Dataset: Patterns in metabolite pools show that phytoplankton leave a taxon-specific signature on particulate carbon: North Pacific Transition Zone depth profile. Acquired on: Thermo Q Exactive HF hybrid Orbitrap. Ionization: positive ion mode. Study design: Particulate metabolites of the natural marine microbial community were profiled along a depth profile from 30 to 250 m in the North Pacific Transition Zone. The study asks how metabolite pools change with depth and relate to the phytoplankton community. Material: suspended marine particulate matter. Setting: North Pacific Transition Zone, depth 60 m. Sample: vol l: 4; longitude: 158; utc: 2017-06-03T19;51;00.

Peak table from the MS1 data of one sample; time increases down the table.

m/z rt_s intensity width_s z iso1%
128.107 5 1.0e5 5 - -
73.029 5 5.1e4 6 - -
109.101 6 1.6e5 5 - -
210.058 6 1.0e5 4 - -
93.022 6 9.8e4 4 - -
228.069 6 9.2e4 5 - -
103.051 6 4.6e4 9 - -
223.096 6 4.6e4 5 - -
100.040 7 2.9e5 5 - -
86.061 7 2.6e5 16 - -
76.040 7 2.6e5 4 - -
115.050 7 2.5e5 3 - -
95.086 7 2.1e5 4 - -
107.086 7 1.3e5 4 - -
127.050 7 1.3e5 4 - -
105.045 7 1.2e5 5 - -
141.091 7 1.1e5 7 - -
123.055 7 9.7e4 4 - -
155.107 7 9.5e4 5 - -
116.071 7 9.2e4 10 - -
220.119 7 8.5e4 6 - -
153.091 7 7.7e4 6 - -
149.060 7 7.4e4 6 - -
105.034 7 7.3e4 7 - -
108.045 7 6.8e4 5 - -
109.065 7 5.8e4 4 - -
157.086 7 5.4e4 5 - -
155.093 7 4.4e4 7 - -
108.056 7 4.1e4 91 - -
149.096 7 3.6e4 5 - -
90.055 7 3.5e4 13 - -
117.139 8 2.2e5 5 - -
167.154 8 1.9e5 5 - -
86.097 8 1.8e5 5 - -
139.988 8 1.6e5 5 - -
140.107 8 1.4e5 6 - -
142.123 8 1.1e5 5 - -
132.138 8 9.9e4 5 - -
266.955 8 5.6e4 9 - -
66.034 8 5.5e4 4 - -
